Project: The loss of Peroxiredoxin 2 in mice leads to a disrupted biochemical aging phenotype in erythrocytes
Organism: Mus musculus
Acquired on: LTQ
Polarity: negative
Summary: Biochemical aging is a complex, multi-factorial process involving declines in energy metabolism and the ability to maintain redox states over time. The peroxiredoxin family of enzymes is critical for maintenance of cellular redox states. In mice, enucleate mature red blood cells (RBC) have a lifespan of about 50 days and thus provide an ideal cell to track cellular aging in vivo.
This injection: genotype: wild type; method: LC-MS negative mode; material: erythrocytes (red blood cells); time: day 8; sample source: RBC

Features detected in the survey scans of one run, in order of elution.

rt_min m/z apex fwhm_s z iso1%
5.26 472.5 9.0e3 3 - -
5.26 443.2 8.9e3 5 - -
5.26 431.3 6.8e3 2 - -
5.26 432.3 5.5e3 2 - -
5.26 306.3 4.3e3 9 - -
5.26 128.3 2.9e3 3 - -
5.26 529.3 2.5e3 3 - -
5.26 876.5 2.5e3 5 - -
5.26 428.2 2.4e3 5 - -
5.26 480.3 2.3e3 4 - -
5.26 758.4 2.2e3 4 - -
5.26 600.3 2.0e3 3 - -
5.26 450.7 1.2e3 3 - -
5.27 358.0 1.2e4 2 - -
5.27 420.2 8.0e3 2 - -
5.27 464.9 6.8e3 4 - -
5.27 792.1 6.7e3 4 1 47
5.27 730.4 6.5e3 1 - -
5.27 197.2 6.3e3 2 - -
5.27 178.2 4.4e3 2 - -
5.27 421.2 4.0e3 3 - -
5.27 350.3 2.8e3 3 - -
5.27 709.0 1.5e3 4 - -
5.27 288.5 9.7e3 2 - -
5.27 340.5 6.2e3 3 - -
5.27 308.3 6.2e3 1 - -
5.27 807.9 3.2e3 2 - -
5.27 670.3 1.9e3 4 - -
5.28 481.5 1.2e4 2 - -
5.28 337.3 1.2e4 3 - -
5.28 389.3 9.8e3 2 - -
5.28 208.2 8.6e3 2 - -
5.28 237.3 7.8e3 2 - -
5.28 492.8 5.7e3 5 - -
5.28 776.4 4.8e3 3 - -
5.28 748.2 1.9e3 5 - -
5.29 210.2 1.3e4 2 - -
5.29 809.0 1.3e4 4 - -
5.29 433.2 1.3e4 3 1 26
5.29 307.2 1.2e4 3 - -
5.29 675.3 1.2e4 3 - -
5.29 211.2 1.2e4 2 - -
5.29 534.8 1.1e4 2 - -
5.29 858.4 1.1e4 2 - -
5.29 393.2 1.0e4 1 - -
5.29 734.4 1.0e4 2 - -
5.29 232.2 9.2e3 4 - -
5.29 148.3 8.4e3 3 - -
5.29 901.9 8.0e3 3 - -
5.29 379.2 8.0e3 4 - -
5.29 220.3 7.7e3 3 - -
5.29 170.2 6.8e3 3 - -
5.29 689.3 6.3e3 3 - -
5.29 451.4 5.9e3 6 - -
5.29 531.4 5.1e3 4 - -
5.29 194.3 4.8e3 4 - -
5.29 202.2 3.8e3 2 - -
5.29 499.2 2.8e3 4 - -
5.29 834.4 1.3e4 3 - -
5.29 500.4 1.3e4 3 - -
5.29 442.4 1.2e4 6 - -
5.29 371.4 1.2e4 3 - -
5.29 848.0 1.1e4 2 - -
5.29 468.6 1.1e4 4 - -
5.29 820.3 1.0e4 2 - -
5.29 168.1 9.5e3 3 - -
5.29 272.3 9.4e3 3 - -
5.29 549.1 9.0e3 4 - -
5.29 471.4 8.8e3 6 - -
5.29 503.5 8.5e3 3 - -
5.29 354.4 8.4e3 4 - -
5.29 363.2 8.0e3 3 - -
5.29 436.3 8.0e3 3 - -
5.29 349.4 7.4e3 8 - -
5.29 463.2 7.2e3 4 - -
5.29 870.2 6.7e3 3 1 59
5.29 605.0 5.6e3 3 - -
5.29 685.2 4.8e3 4 - -
5.29 700.9 4.5e3 3 - -
5.29 691.7 4.2e3 3 - -
5.29 589.6 3.9e3 3 - -
5.30 401.1 1.0e4 3 - -
5.30 526.4 8.4e3 3 - -
5.30 610.2 6.2e3 3 - -
5.30 521.9 5.3e3 3 - -
5.30 660.0 3.9e3 2 - -
5.30 644.7 3.8e3 4 - -
5.30 708.1 3.3e3 4 - -
5.30 733.4 3.1e3 4 - -
5.31 485.3 9.1e3 4 - -
5.31 530.0 8.4e3 2 - -
5.31 416.3 6.8e3 6 - -
5.31 232.7 4.5e3 4 - -
5.31 795.1 4.2e3 5 - -
5.31 557.3 3.5e3 3 - -
5.31 791.0 3.0e3 2 - -
5.31 681.9 2.4e3 4 - -
5.31 593.7 2.3e3 4 - -
5.32 504.4 8.7e3 3 - -
5.32 502.5 8.5e3 5 - -
5.32 486.7 6.6e3 2 - -
5.32 775.9 6.5e3 4 - -
5.32 458.2 6.5e3 2 - -
5.32 485.6 5.8e3 3 - -
5.32 336.4 5.1e3 2 - -
5.32 339.9 1.2e4 3 - -
5.32 371.9 1.1e4 5 - -
5.32 412.1 8.6e3 2 - -
5.32 343.2 8.2e3 6 - -
5.32 474.1 6.5e3 5 - -
5.32 717.5 5.6e3 2 - -
5.32 391.2 4.4e3 2 - -
5.32 280.3 4.3e3 3 - -
5.32 662.6 4.2e3 4 - -
5.32 432.5 3.8e3 5 - -
5.32 335.8 2.4e3 2 - -
5.33 266.4 1.1e4 3 - -
5.33 489.2 9.6e3 1 - -
5.33 559.8 8.5e3 4 - -
5.33 415.3 8.2e3 3 - -
5.33 136.4 4.9e3 2 - -
5.33 535.5 2.8e3 3 - -
5.33 563.1 2.4e3 3 - -
5.33 324.4 1.3e4 1 - -
5.33 476.3 6.3e3 5 - -
5.33 139.2 5.8e3 3 - -
5.33 550.8 5.0e3 3 - -
5.33 558.5 4.2e3 3 - -
5.34 514.2 1.1e4 2 - -
5.34 466.1 1.0e4 3 - -
5.34 361.4 1.0e4 7 - -
5.34 411.4 8.8e3 3 - -
5.34 104.2 8.7e3 3 - -
5.34 524.2 6.9e3 2 - -
5.34 546.6 6.8e3 3 - -
5.34 568.9 6.7e3 2 - -
5.34 692.2 5.9e3 4 - -
5.34 700.2 5.8e3 2 1 65
5.34 562.5 5.2e3 3 - -
5.34 502.0 5.0e3 9 - -
5.34 576.5 4.8e3 3 - -
5.34 844.5 4.5e3 5 - -
5.34 679.5 4.2e3 3 - -
5.34 614.4 4.1e3 4 - -
5.34 530.9 4.1e3 3 - -
5.34 540.5 3.4e3 6 - -
5.34 826.6 2.7e3 4 - -
5.34 610.8 2.3e3 3 - -
5.34 880.1 2.0e3 3 - -
5.34 204.3 1.9e3 4 - -
5.35 240.4 1.2e4 3 - -
5.35 383.4 1.2e4 3 - -
5.35 198.1 1.1e4 3 - -
5.35 375.3 1.0e4 5 - -
5.35 294.2 9.5e3 5 - -
5.35 424.3 9.2e3 7 - -
5.35 144.3 8.4e3 17 - -
5.35 262.6 8.2e3 2 - -
5.35 495.2 7.4e3 7 - -
5.35 247.2 6.7e3 3 - -
5.35 348.4 6.6e3 3 - -
5.35 561.6 6.2e3 7 - -
5.35 881.6 5.6e3 3 - -
5.35 435.4 5.6e3 4 - -
5.35 651.6 5.6e3 4 - -
5.35 564.7 5.5e3 3 - -
5.35 543.4 5.1e3 3 - -
5.35 773.4 4.8e3 5 - -
5.35 736.1 4.4e3 3 - -
5.35 724.4 4.3e3 4 - -
5.35 566.0 3.3e3 2 - -
5.35 787.4 2.7e3 5 - -
5.35 682.8 2.0e3 4 - -
5.35 498.4 1.1e4 2 - -
5.35 376.3 9.8e3 2 - -
5.35 554.5 8.6e3 12 - -
5.35 766.5 7.4e3 1 - -
5.35 452.7 7.3e3 1 - -
5.35 556.9 6.3e3 3 - -
5.35 747.1 6.2e3 2 - -
5.35 750.5 6.1e3 3 - -
5.35 203.2 6.0e3 5 - -
5.35 528.9 5.6e3 4 - -
5.35 246.3 5.1e3 4 - -
5.35 245.2 4.4e3 5 - -
5.35 590.0 4.2e3 2 - -
5.35 772.2 3.8e3 3 - -
5.35 156.3 3.4e3 3 - -
5.35 811.1 3.1e3 2 - -
5.36 454.6 1.3e4 3 - -
5.36 219.2 9.2e3 4 - -
5.36 480.4 7.0e3 4 - -
5.36 377.4 6.6e3 12 - -
5.36 479.5 5.8e3 3 - -
5.36 541.7 4.0e3 4 - -
5.36 488.9 3.6e3 2 - -
5.36 783.5 2.6e3 5 - -
5.36 516.6 1.3e4 3 - -
5.36 217.3 1.0e4 1 - -
5.36 496.3 1.0e4 2 - -
